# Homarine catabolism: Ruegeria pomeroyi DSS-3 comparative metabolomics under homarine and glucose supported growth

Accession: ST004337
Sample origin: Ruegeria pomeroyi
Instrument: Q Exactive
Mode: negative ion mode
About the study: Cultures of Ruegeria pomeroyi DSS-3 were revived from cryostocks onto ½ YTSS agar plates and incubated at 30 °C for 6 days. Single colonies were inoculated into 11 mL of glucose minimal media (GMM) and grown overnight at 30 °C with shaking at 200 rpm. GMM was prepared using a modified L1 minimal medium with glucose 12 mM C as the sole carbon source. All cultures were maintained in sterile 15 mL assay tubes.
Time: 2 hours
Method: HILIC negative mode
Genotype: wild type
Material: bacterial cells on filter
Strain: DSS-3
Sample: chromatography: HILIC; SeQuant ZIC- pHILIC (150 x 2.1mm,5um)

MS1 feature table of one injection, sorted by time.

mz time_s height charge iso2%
146.0238 611 3.6e4 - -
85.0282 612 1.1e5 - -
157.0358 613 1.2e5 - -
180.9573 614 4.6e4 - -
138.9696 614 3.5e4 - -
128.0091 615 4.7e4 - -
107.0369 615 4.6e4 - -
127.0501 615 4.4e4 - -
165.0400 615 4.1e4 - -
129.0182 616 2.5e5 - -
100.0028 616 3.3e4 - -
228.9315 617 7.2e4 - -
69.0081 617 6.3e4 - -
61.0269 617 4.1e4 - -
65.0132 618 3.4e5 - -
68.0129 618 3.1e5 - -
82.0286 618 3.0e5 - -
148.0506 618 2.9e5 - -
82.0398 618 2.7e5 - -
136.0505 618 2.6e5 - -
159.0666 618 2.1e5 - -
122.0348 618 2.0e5 - -
163.0616 618 2.0e5 - -
65.9973 618 2.0e5 - -
150.0663 618 1.8e5 - -
110.0348 618 1.6e5 - -
124.0505 618 1.5e5 - -
138.0662 618 1.4e5 - -
147.0666 618 1.4e5 - -
95.0238 618 1.2e5 - -
108.0191 618 1.1e5 - -
121.0396 618 1.0e5 - -
96.0078 618 9.2e4 - -
134.0713 618 7.7e4 - -
137.0345 618 7.7e4 - -
202.0727 618 6.5e4 - -
161.0824 618 5.6e4 - -
164.0456 618 5.5e4 - -
139.0503 618 4.9e4 - -
191.0932 618 4.4e4 - -
156.9803 618 4.2e4 - -
120.0192 618 3.4e4 - -
61.0261 619 5.4e4 - -
168.0493 620 3.7e4 - -
198.0779 621 7.4e4 - -
93.0081 621 7.2e4 - -
82.9597 621 4.7e4 - -
156.9955 621 4.5e4 - -
200.0935 621 4.3e4 - -
61.0158 622 7.3e4 - -
239.1399 622 5.5e4 - -
95.9749 623 1.5e5 - -
275.1249 623 5.1e4 - -
216.9213 623 4.1e4 - -
214.0800 624 1.4e5 - -
71.0126 624 1.1e5 - -
115.0052 624 4.3e4 - -
167.0568 625 5.3e4 - -
133.0396 625 5.1e4 - -
403.5555 626 6.3e4 - -
204.9126 626 4.0e4 - -
207.0505 627 2.4e5 - -
172.0620 627 8.0e4 - -
216.0884 627 5.5e4 - -
119.0602 627 5.0e4 - -
101.0344 627 4.1e4 - -
135.0553 627 3.9e4 - -
120.0192 627 3.8e4 - -
126.0297 627 3.5e4 - -
111.0551 628 1.1e5 - -
87.0075 628 9.8e4 - -
292.0162 628 6.8e4 - -
67.0289 628 6.1e4 - -
171.1382 628 5.6e4 - -
808.1171 628 5.4e4 - -
127.0250 628 5.2e4 - -
162.0776 628 5.0e4 - -
135.0665 628 4.5e4 - -
168.0242 628 4.0e4 - -
195.0504 629 9.3e4 - -
61.0368 629 4.6e4 - -
143.0703 629 4.1e4 - -
135.0301 629 3.6e4 - -
61.0042 629 3.5e4 - -
130.0272 630 7.2e4 - -
184.0619 630 5.1e4 - -
221.1543 630 4.2e4 - -
98.0348 630 3.3e4 - -
301.9977 632 9.0e4 - -
144.0557 632 8.9e4 - -
187.0612 632 8.4e4 - -
127.0502 632 4.3e4 - -
164.0456 632 4.0e4 - -
116.0341 633 5.2e4 - -
94.0285 633 4.7e4 - -
61.0029 634 1.0e5 - -
61.0261 634 5.0e4 - -
136.8618 634 3.3e4 - -
165.0400 635 5.1e4 - -
288.1201 637 1.5e5 - -
92.0493 637 7.8e4 - -
144.9745 637 6.7e4 - -
61.0263 637 4.4e4 - -
316.8786 637 3.6e4 - -
252.0736 640 1.5e5 - -
194.9052 641 2.4e5 - -
96.9836 641 1.2e5 - -
141.0004 641 9.4e4 - -
80.0105 641 6.7e4 - -
370.8687 641 6.5e4 - -
156.9431 642 1.3e5 - -
293.1759 642 1.0e5 - -
313.9310 642 9.7e4 - -
193.0136 642 6.3e4 - -
61.0165 642 5.4e4 - -
128.0091 642 5.3e4 - -
87.0187 642 4.6e4 - -
222.9145 642 4.5e4 - -
61.0269 643 5.2e4 - -
218.9629 643 4.6e4 - -
294.8881 643 4.4e4 - -
116.9584 643 4.0e4 - -
100.0028 644 3.6e4 - -
122.9664 645 9.2e4 - -
138.0186 645 5.4e4 - -
214.0800 646 1.3e5 - -
226.8526 646 3.8e4 - -
169.0974 646 3.3e4 - -
237.0613 647 1.9e5 - -
234.9321 647 1.2e5 - -
311.9017 647 8.2e4 - -
300.9039 647 7.1e4 - -
134.9720 647 6.8e4 - -
336.3273 647 3.4e4 - -
134.9595 647 3.3e4 - -
93.0333 648 1.3e5 - -
140.9645 648 5.5e4 - -
117.9275 648 4.4e4 - -
116.9583 648 3.7e4 - -
66.0085 649 1.6e5 - -
108.9950 649 5.2e4 - -
283.6373 649 4.6e4 - -
112.0392 649 3.7e4 - -
156.9956 649 3.3e4 - -
135.0665 649 3.3e4 - -
235.1211 650 7.7e4 - -
68.9945 650 5.1e4 - -
332.8839 650 4.5e4 - -
292.8914 651 2.2e5 - -
233.9238 651 1.4e5 - -
108.0555 651 6.5e4 - -
135.0553 651 4.8e4 - -
354.8660 651 4.2e4 - -
108.0385 651 3.8e4 - -
116.9273 652 3.1e5 - -
90.9701 652 1.9e5 - -
214.0805 652 1.4e5 - -
195.0504 652 7.8e4 - -
166.9564 652 7.4e4 - -
170.9960 652 5.1e4 - -
67.0289 652 4.5e4 - -
226.8486 652 4.4e4 - -
160.0507 652 4.3e4 - -
162.9592 653 1.1e5 - -
191.0556 653 7.1e4 - -
312.8991 653 6.3e4 - -
190.0729 653 4.1e4 - -
174.9539 654 3.6e5 - -
310.9020 654 3.3e5 - -
194.9392 654 2.9e5 - -
61.0166 654 1.1e5 - -
188.9387 654 8.7e4 - -
195.9052 654 5.6e4 - -
72.9918 654 4.3e4 - -
119.0603 654 4.2e4 - -
210.0589 655 8.9e4 - -
113.0232 655 4.6e4 - -
167.0568 655 4.3e4 - -
272.8832 656 5.8e4 - -
174.9612 657 9.3e4 - -
180.9574 657 6.4e4 - -
166.0613 657 4.0e4 - -
200.0935 657 4.0e4 - -
234.9212 658 8.8e4 - -
71.0125 658 6.7e4 - -
473.2824 658 5.4e4 - -
136.9356 658 5.2e4 - -
74.9925 659 1.2e5 - -
202.0727 659 6.6e4 - -
108.9950 659 3.4e4 - -
61.0011 660 2.4e5 - -
253.0564 660 9.6e4 - -
155.9460 661 1.8e5 - -
93.0333 661 1.3e5 - -
293.8911 662 6.3e4 - -
152.0456 662 5.2e4 - -
128.0090 662 3.7e4 - -
161.0823 663 4.6e4 - -
61.0048 663 4.0e4 - -
184.0620 663 3.5e4 - -
